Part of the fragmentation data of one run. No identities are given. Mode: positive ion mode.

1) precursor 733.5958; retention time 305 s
up to 4%: 657.5327 | 15 to 50%: 184.0730, 733.5906 | over 50%: 675.5413

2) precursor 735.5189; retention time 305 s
up to 4%: 186.0760, 415.2929, 444.2100, 514.4752, 616.1774, 616.1920, 617.1561, 624.4285, 639.4613, 675.5322, 675.9641, 676.5726, 705.5298, 714.4454, 733.1423 | 4 to 15%: 185.0767, 459.7668, 552.4865, 617.1827, 638.4495, 654.3973, 676.5402, 705.4860, 705.5046 | 15 to 50%: 184.0732, 697.5277, 735.5173 | over 50%: 677.5444

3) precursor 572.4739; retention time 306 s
up to 4%: 83.0837, 83.0940, 184.0767, 371.2484 | 4 to 15%: 101.1156, 102.1256 | 15 to 50%: 100.1126 | over 50%: 572.4757

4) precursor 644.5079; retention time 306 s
up to 4%: 125.0923, 127.1122, 239.2399, 459.2760, 465.3516, 607.5181, 627.4673, 627.4822 | 4 to 15%: 171.1015 | 15 to 50%: 227.1255, 371.2381, 439.3761 | over 50%: 483.3630, 609.4702, 644.5039

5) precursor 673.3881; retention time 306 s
15 to 50%: 574.3960, 615.1728 | over 50%: 184.0679, 560.0612

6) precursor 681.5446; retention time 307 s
up to 4%: 59.0609, 271.2043, 335.1713, 453.1320, 468.4796, 492.4769, 509.1746, 565.2532, 639.3076 | 15 to 50%: 498.4858, 621.3069, 622.4755 | over 50%: 681.5493

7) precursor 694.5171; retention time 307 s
up to 4%: 74.0972, 100.1106, 184.0710, 236.2400, 252.2332, 253.2516, 280.2623, 327.2669, 474.4777, 592.9365, 610.3732, 654.3979, 664.9617, 692.3102 | 4 to 15%: 474.4601, 492.4791, 654.4197, 664.9883, 677.4985 | 15 to 50%: 579.5393 | over 50%: 694.5132

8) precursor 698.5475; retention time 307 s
up to 4%: 146.9805, 640.4577 | 4 to 15%: 514.4574, 638.4473 | over 50%: 515.4598, 639.4524

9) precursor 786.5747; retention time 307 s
15 to 50%: 184.0725 | over 50%: 728.5195

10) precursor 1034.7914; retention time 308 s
up to 4%: 689.5630 | 15 to 50%: 638.4504, 697.5401 | over 50%: 697.5181, 1034.7792

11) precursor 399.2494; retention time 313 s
up to 4%: 98.9846, 370.2663 | 4 to 15%: 55.0549, 59.0625, 213.1147, 299.1685, 361.2610, 370.2548 | 15 to 50%: 162.9458, 199.0741, 256.9646, 299.1572 | over 50%: 338.9612, 399.2538

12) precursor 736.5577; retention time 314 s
up to 4%: 595.4982, 677.4536, 723.5381, 723.5916 | 4 to 15%: 540.4681, 595.4702, 664.4612 | 15 to 50%: 184.0718, 736.5480 | over 50%: 678.5031

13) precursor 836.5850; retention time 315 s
up to 4%: 776.4870 | 4 to 15%: 184.0726, 576.5034 | 15 to 50%: 836.5893 | over 50%: 778.5353

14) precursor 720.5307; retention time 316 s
up to 4%: 100.1127, 415.1790, 500.4819, 518.4922, 690.9952 | 15 to 50%: 720.5315 | over 50%: 621.3456

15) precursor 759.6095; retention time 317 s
up to 4%: 683.5461 | 15 to 50%: 184.0734 | over 50%: 701.5580

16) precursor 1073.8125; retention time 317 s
up to 4%: 583.2599, 665.4740, 1013.6441, 1052.9897, 1053.0262 | 4 to 15%: 540.4750, 664.4628, 724.5401 | over 50%: 723.5386, 1073.8175

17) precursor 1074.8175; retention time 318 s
up to 4%: 541.4589, 621.3502, 643.3403, 665.4869 | 4 to 15%: 540.4637, 664.4510, 664.4755, 665.4557, 666.4675, 725.5331, 725.5558, 1014.6309, 1057.7997 | over 50%: 723.5369, 724.5410, 1074.8140

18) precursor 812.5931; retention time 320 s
up to 4%: 727.5005 | 4 to 15%: 184.0728 | 15 to 50%: 812.5916 | over 50%: 754.5340

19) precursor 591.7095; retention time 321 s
up to 4%: 55.0592, 59.0622, 83.0908, 101.1131, 101.1251, 175.1440, 177.1662, 533.3470, 533.3754, 574.3796 | 4 to 15%: 491.0189, 491.6004 | 15 to 50%: 100.1125 | over 50%: 591.7120

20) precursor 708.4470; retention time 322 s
up to 4%: 509.1860 | 4 to 15%: 88.0774, 187.0823, 259.2105, 279.1209, 337.2751, 525.5027, 567.4432, 593.5153, 617.1756, 691.3288, 691.3610 | 15 to 50%: 184.0708, 649.4907, 690.3743 | over 50%: 88.1128, 621.3446

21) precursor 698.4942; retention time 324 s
up to 4%: 111.0469, 129.0574, 515.3829, 515.4460, 519.3509, 533.3463, 639.4532, 639.4966, 653.4977 | 4 to 15%: 119.0868, 385.3057, 533.3894, 638.1561, 653.4687 | 15 to 50%: 653.4324 | over 50%: 698.4951

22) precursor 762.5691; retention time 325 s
up to 4%: 689.5574, 723.5380, 731.5281 | 15 to 50%: 184.0732, 762.5708 | over 50%: 704.5215

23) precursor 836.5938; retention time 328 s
up to 4%: 651.5235, 651.5435, 776.5268, 818.5665 | 4 to 15%: 184.0721 | over 50%: 778.5320

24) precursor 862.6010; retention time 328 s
up to 4%: 602.5192, 777.5188, 802.5093 | 4 to 15%: 184.0734 | 15 to 50%: 862.5978 | over 50%: 804.5480

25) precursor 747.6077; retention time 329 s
up to 4%: 694.4577, 729.5920, 742.5589 | 15 to 50%: 184.0730 | over 50%: 689.5560, 747.6008

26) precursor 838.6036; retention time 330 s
up to 4%: 694.4547, 753.5223, 755.5320 | 4 to 15%: 184.0732 | 15 to 50%: 838.6063 | over 50%: 780.5522

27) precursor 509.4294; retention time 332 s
4 to 15%: 84.0842, 85.0986, 119.1260, 165.0896, 450.1046, 491.4240 | 15 to 50%: 100.1127, 223.0568, 255.0556, 368.1877, 451.3751 | over 50%: 59.0623, 262.2522, 263.2546, 491.4693

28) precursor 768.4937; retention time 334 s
4 to 15%: 162.9551, 310.3108, 585.4275 | over 50%: 184.0733, 709.4201

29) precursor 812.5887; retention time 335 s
up to 4%: 468.2948, 502.3200, 576.5023, 625.5201, 626.5123, 629.5057, 671.4953, 752.4802, 794.5969, 794.6325 | 4 to 15%: 627.5218, 752.5258 | 15 to 50%: 184.0720 | over 50%: 754.5356

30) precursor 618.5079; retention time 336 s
up to 4%: 100.1076, 177.0348, 337.2958, 583.4892 | 4 to 15%: 88.1104, 100.1166, 519.3882 | 15 to 50%: 385.3308 | over 50%: 618.5005

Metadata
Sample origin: Homo sapiens
Sample: clinical group: scleroderma, low risk of PAH; treatment: peak exercise; material: plasma; method: reversed-phase LC-MS, positive mode, QTOF
Study: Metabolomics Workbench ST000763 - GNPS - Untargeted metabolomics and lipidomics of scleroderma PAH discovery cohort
